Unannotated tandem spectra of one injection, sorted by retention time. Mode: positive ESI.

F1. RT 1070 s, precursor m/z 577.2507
[189.1353] 82 | [239.1145] 90 | [263.1872] 39 | [265.2211] 170 | [393.1575] 79 | [423.2662] 45 | [425.2754] 56 | [433.3408] 52 | [447.2265] 40 | [455.3049] 74 | [467.2909] 44 | [495.5813] 49 | [501.3865] 50 | [529.3920] 88 | [530.2711] 44 | [530.6283] 66 | [531.1924] 55 | [547.2296] 68 | [549.1145] 87 | [553.2039] 45 | [556.4148] 49 | [557.3744] 93 | [558.2448] 63 | [559.2257] 73 | [560.1970] 94 | [567.9873] 41 | [572.5805] 56 | [575.3136] 999

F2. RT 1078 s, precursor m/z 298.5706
[116.0525] 225 | [133.1155] 485 | [135.0845] 887 | [142.0211] 364 | [153.1466] 185 | [172.8342] 185 | [180.0218] 184 | [195.0531] 462 | [211.1467] 423 | [225.0226] 999 | [253.1465] 195 | [254.9018] 279 | [255.9835] 459 | [256.2751] 684 | [258.3073] 287 | [263.2578] 334 | [268.8360] 298 | [272.1467] 311 | [273.9892] 290 | [275.7994] 302 | [278.0533] 241 | [278.7664] 473 | [279.2066] 220 | [287.0219] 423 | [296.3030] 373

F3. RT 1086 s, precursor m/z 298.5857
[120.1464] 172 | [180.0264] 683 | [183.0843] 238 | [186.1776] 206 | [187.1154] 268 | [197.1770] 244 | [200.0843] 619 | [213.2092] 234 | [242.0266] 192 | [251.8343] 274 | [261.1281] 999 | [278.8651] 206 | [279.1663] 324 | [279.9315] 805 | [280.1796] 478 | [281.1336] 351 | [283.8038] 220 | [283.9958] 207 | [284.7414] 170 | [291.9397] 249 | [296.8028] 172

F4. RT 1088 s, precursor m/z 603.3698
[237.2093] 380 | [249.0209] 436 | [263.3201] 730 | [264.9644] 472 | [265.1987] 967 | [339.2296] 650 | [378.2344] 492 | [419.1156] 484 | [431.1157] 418 | [455.9911] 390 | [487.5854] 442 | [505.3850] 999 | [516.4457] 381 | [523.1691] 393 | [527.1000] 462 | [529.3784] 382 | [539.7719] 373 | [545.3630] 625 | [556.3846] 386 | [557.4155] 494 | [559.4940] 599 | [562.9336] 365 | [565.2810] 424 | [566.7388] 437 | [569.2617] 417 | [584.4229] 684 | [585.1794] 401 | [586.0242] 670

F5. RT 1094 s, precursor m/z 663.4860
[335.9365] 44 | [495.2077] 138 | [496.1395] 126 | [496.2829] 70 | [515.6792] 46 | [543.3054] 327 | [549.2020] 113 | [551.2851] 785 | [552.2754] 257 | [560.4841] 57 | [563.1487] 41 | [564.1278] 54 | [565.4285] 42 | [574.3030] 44 | [583.1117] 54 | [583.3415] 52 | [607.2914] 999 | [608.2654] 263 | [615.9399] 45 | [616.4664] 47 | [616.9030] 45 | [643.8767] 78 | [644.6225] 48 | [644.9331] 73 | [645.6996] 51 | [646.1737] 47 | [649.5106] 60 | [661.4141] 64

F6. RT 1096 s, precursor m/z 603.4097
[265.1937] 485 | [266.2542] 365 | [364.2096] 432 | [454.1475] 448 | [493.6828] 435 | [519.9919] 426 | [522.3303] 689 | [555.7216] 334 | [557.2260] 686 | [561.1282] 396 | [561.3694] 347 | [561.9972] 332 | [563.5278] 473 | [566.6797] 424 | [572.0844] 512 | [573.9543] 436 | [578.5848] 514 | [582.6682] 503 | [583.0868] 484 | [584.0609] 444 | [584.6842] 410 | [585.0200] 999 | [585.2125] 592 | [586.7163] 633 | [590.7095] 433 | [592.5385] 461 | [601.5950] 416 | [601.7986] 355

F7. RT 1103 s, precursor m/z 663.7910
[335.9909] 32 | [450.1732] 40 | [495.1691] 93 | [496.2548] 32 | [543.3611] 999 | [544.3069] 258 | [544.4481] 43 | [545.3662] 49 | [549.2121] 33 | [551.2430] 351 | [552.2371] 148 | [607.3573] 436 | [608.3708] 149 | [615.1805] 41 | [617.7651] 31 | [647.3313] 51

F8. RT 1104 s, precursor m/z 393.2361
[149.0105] 211 | [197.0630] 120 | [198.9997] 105 | [211.0869] 143 | [225.1849] 165 | [237.1454] 106 | [249.2563] 151 | [251.1907] 267 | [267.1438] 121 | [268.1225] 999 | [269.1415] 374 | [291.8809] 108 | [322.0091] 144 | [331.2019] 123 | [333.0811] 139 | [335.2372] 229 | [341.1468] 115 | [348.0260] 109 | [349.1557] 140 | [350.1344] 109 | [353.7720] 131 | [364.1281] 178 | [373.3040] 103 | [375.2295] 117 | [376.3504] 163 | [376.8524] 112 | [377.2591] 100 | [383.2513] 150

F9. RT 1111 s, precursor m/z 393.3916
[180.1576] 85 | [199.1003] 93 | [223.1170] 111 | [229.1805] 86 | [251.0755] 146 | [261.9289] 81 | [267.0807] 180 | [268.1232] 999 | [269.1403] 384 | [279.0769] 140 | [281.1061] 125 | [309.1367] 116 | [319.0715] 84 | [333.0038] 97 | [334.1266] 165 | [351.9002] 76 | [352.1754] 95 | [355.1780] 86 | [358.7956] 100 | [365.7302] 123 | [368.4470] 115 | [370.1191] 179 | [370.9167] 163 | [372.2749] 137 | [374.0768] 304 | [375.0829] 83 | [376.2866] 261 | [381.7106] 121

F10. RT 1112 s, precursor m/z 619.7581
[361.8340] 32 | [499.3203] 999 | [500.3083] 319 | [501.4068] 69 | [521.4774] 43 | [521.6885] 50 | [528.2618] 39 | [539.3436] 130 | [572.2848] 32 | [572.8741] 36 | [573.5928] 42 | [574.5139] 34 | [610.0541] 31

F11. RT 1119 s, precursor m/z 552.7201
[359.9111] 122 | [361.8807] 999 | [362.8096] 94 | [453.1837] 99 | [455.2036] 196 | [474.3381] 98 | [490.5434] 147 | [491.2625] 159 | [491.6775] 112 | [492.0063] 166 | [492.5756] 243 | [492.8741] 96 | [493.1482] 131 | [494.2588] 100 | [494.6846] 78 | [495.1286] 117 | [497.0547] 81 | [497.4913] 79 | [498.1200] 108 | [506.7254] 89 | [507.1924] 96 | [522.6261] 88 | [522.8942] 86 | [523.4479] 98 | [523.8995] 91 | [528.2084] 86 | [528.7861] 85 | [550.7597] 103

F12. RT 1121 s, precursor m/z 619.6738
[297.0860] 37 | [430.8593] 37 | [499.3269] 999 | [500.3620] 176 | [500.5599] 36 | [501.2431] 76 | [503.3031] 35 | [510.4300] 49 | [515.5835] 37 | [521.5966] 64 | [522.1473] 34 | [527.7725] 34 | [528.2114] 32 | [536.7350] 43 | [539.2566] 141 | [557.8655] 39 | [559.6726] 87 | [561.5219] 58 | [573.4981] 83 | [574.4527] 39 | [574.8298] 70 | [589.7606] 70 | [590.7517] 50 | [592.7763] 32 | [594.8355] 34 | [601.2719] 37 | [609.3975] 41 | [612.0536] 34

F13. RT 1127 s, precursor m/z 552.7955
[361.9005] 999 | [362.8971] 151 | [455.1490] 105 | [472.8372] 111 | [473.1973] 233 | [475.1918] 95 | [486.1366] 107 | [490.7435] 169 | [491.5085] 215 | [492.1384] 157 | [492.5800] 217 | [493.0143] 211 | [493.2994] 201 | [493.7090] 134 | [494.2084] 288 | [494.6543] 130 | [495.5284] 141 | [496.5857] 107 | [498.4258] 120 | [506.7968] 130 | [507.8472] 133 | [514.0142] 99 | [522.6165] 130 | [523.3635] 259 | [523.9147] 238 | [528.2283] 106 | [531.7859] 94 | [534.2928] 96

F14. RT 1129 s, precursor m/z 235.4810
[128.9588] 88 | [131.0965] 370 | [133.1585] 130 | [135.0316] 137 | [136.0263] 71 | [147.0407] 175 | [151.0544] 123 | [151.9904] 137 | [157.0878] 127 | [159.0962] 446 | [167.0531] 94 | [170.9279] 67 | [175.0359] 365 | [176.0634] 390 | [179.0231] 216 | [185.0690] 382 | [189.1377] 999 | [190.1470] 89 | [191.0277] 452 | [203.0602] 454 | [207.0521] 358 | [216.9404] 545 | [217.1922] 85 | [217.9814] 208 | [218.9793] 93

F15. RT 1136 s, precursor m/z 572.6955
[455.2248] 361 | [511.8661] 175 | [512.6830] 632 | [513.2712] 121 | [513.6565] 999 | [514.1284] 261 | [514.7560] 279 | [525.7520] 155 | [526.8524] 241 | [527.2095] 143 | [527.6862] 456 | [528.0959] 125 | [530.6586] 143 | [532.1770] 194 | [532.7428] 241 | [533.3225] 305 | [533.9113] 168 | [534.7936] 191 | [534.9917] 169 | [535.6549] 124 | [535.8339] 147 | [536.7123] 124 | [537.9887] 158 | [538.2335] 130 | [544.6567] 125 | [549.5508] 175 | [555.2454] 225 | [556.2179] 121

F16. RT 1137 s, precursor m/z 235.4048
[117.0865] 217 | [133.0968] 193 | [135.0719] 121 | [138.9884] 254 | [147.1737] 495 | [149.0683] 175 | [151.0522] 200 | [157.1339] 572 | [157.8346] 166 | [159.0759] 999 | [160.9540] 307 | [162.2093] 206 | [167.0843] 275 | [175.0407] 743 | [176.1146] 397 | [179.0290] 225 | [185.0841] 284 | [189.0604] 306 | [189.2227] 443 | [191.1353] 836 | [192.9513] 190 | [193.2124] 284 | [199.1047] 185 | [203.0038] 809 | [207.0454] 459 | [216.0450] 146 | [217.0684] 662 | [217.9742] 143

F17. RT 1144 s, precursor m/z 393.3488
[134.0302] 75 | [149.0823] 57 | [169.1729] 59 | [187.0189] 76 | [199.1024] 99 | [209.1407] 101 | [225.1110] 65 | [232.9594] 58 | [240.0854] 78 | [260.9035] 68 | [267.2046] 119 | [268.1262] 999 | [269.1100] 318 | [271.2094] 79 | [281.0619] 99 | [282.2404] 53 | [295.2294] 73 | [309.1106] 106 | [320.0931] 88 | [322.1783] 89 | [323.1408] 104 | [327.1479] 85 | [335.3073] 258 | [362.1471] 85 | [375.3332] 252 | [376.3214] 133 | [377.2818] 57 | [389.4284] 59

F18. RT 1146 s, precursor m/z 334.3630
[152.8345] 254 | [201.0224] 362 | [219.1156] 257 | [222.0848] 264 | [231.9909] 293 | [233.2092] 255 | [241.0220] 395 | [257.0843] 222 | [261.8772] 335 | [274.7411] 253 | [275.9282] 218 | [287.7468] 217 | [288.7719] 222 | [292.1075] 524 | [297.3339] 216 | [299.8338] 208 | [300.1479] 682 | [304.0837] 182 | [304.8030] 274 | [305.8964] 264 | [309.7321] 372 | [315.2139] 883 | [316.1177] 681 | [316.2298] 220 | [317.1492] 999 | [321.7411] 588 | [326.0217] 444 | [331.7411] 381

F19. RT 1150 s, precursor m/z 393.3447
[148.9807] 115 | [195.1156] 142 | [196.0843] 79 | [199.0740] 184 | [225.2841] 166 | [226.1059] 114 | [227.2252] 304 | [228.0531] 87 | [236.1630] 82 | [251.1347] 176 | [253.0972] 140 | [261.0903] 120 | [261.9489] 136 | [267.1553] 441 | [268.1437] 999 | [269.1775] 413 | [270.1155] 70 | [270.9592] 99 | [279.1380] 189 | [279.8824] 163 | [319.1075] 114 | [323.2737] 71 | [324.3320] 80 | [335.1178] 288 | [350.2408] 109 | [363.8658] 88 | [375.4460] 110 | [377.2803] 185

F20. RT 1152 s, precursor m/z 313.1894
[103.0029] 293 | [110.9334] 439 | [111.0907] 229 | [121.0562] 398 | [123.0479] 935 | [137.1136] 191 | [151.1148] 89 | [184.8969] 382 | [193.0222] 89 | [197.0844] 147 | [201.0530] 218 | [237.0842] 261 | [237.9271] 93 | [239.2234] 571 | [240.7707] 144 | [251.1783] 134 | [253.0533] 236 | [253.2547] 83 | [257.9911] 174 | [266.1466] 130 | [272.8341] 291 | [283.7408] 360 | [289.8027] 285 | [291.0913] 77 | [293.2228] 999 | [295.0960] 165 | [295.3030] 644 | [296.3405] 236

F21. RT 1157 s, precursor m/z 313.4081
[110.9936] 357 | [113.1158] 327 | [123.1491] 527 | [150.9561] 332 | [153.1158] 198 | [187.1774] 233 | [199.0211] 201 | [210.9906] 320 | [225.0840] 376 | [226.0215] 309 | [243.1018] 487 | [248.9908] 283 | [254.2094] 397 | [257.0840] 191 | [265.1469] 278 | [266.9905] 637 | [268.0218] 186 | [269.7407] 789 | [272.8030] 334 | [273.0612] 359 | [277.9027] 437 | [279.0533] 475 | [284.0840] 536 | [285.9824] 377 | [288.8281] 999 | [289.1844] 338 | [290.8031] 643 | [295.0535] 617

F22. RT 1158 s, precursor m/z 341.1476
[109.1495] 919 | [123.1057] 178 | [125.0944] 253 | [135.1154] 327 | [177.1945] 178 | [186.2090] 330 | [203.1418] 294 | [205.1816] 179 | [227.1657] 484 | [243.1987] 429 | [249.1469] 307 | [254.1189] 174 | [265.2086] 999 | [267.1006] 466 | [277.3031] 234 | [281.9907] 211 | [285.2457] 426 | [293.1470] 266 | [295.0637] 819 | [295.8060] 196 | [299.1390] 304 | [301.8657] 171 | [304.3656] 357 | [319.0016] 302 | [321.2437] 198 | [321.8667] 166 | [322.2746] 443 | [323.0826] 488

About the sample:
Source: Fungi
Mass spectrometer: amaZon X
Preparation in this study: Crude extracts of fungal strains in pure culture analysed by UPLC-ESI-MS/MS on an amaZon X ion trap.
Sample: method: UPLC-ESI-MS/MS, amaZon X; setting: root endosphere isolate; material: crude extract of pure fungal culture
Data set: Metabolomics-based chemotaxonomy of root endophytic fungi - UPLC-ESI-MS/MS dataset
MassIVE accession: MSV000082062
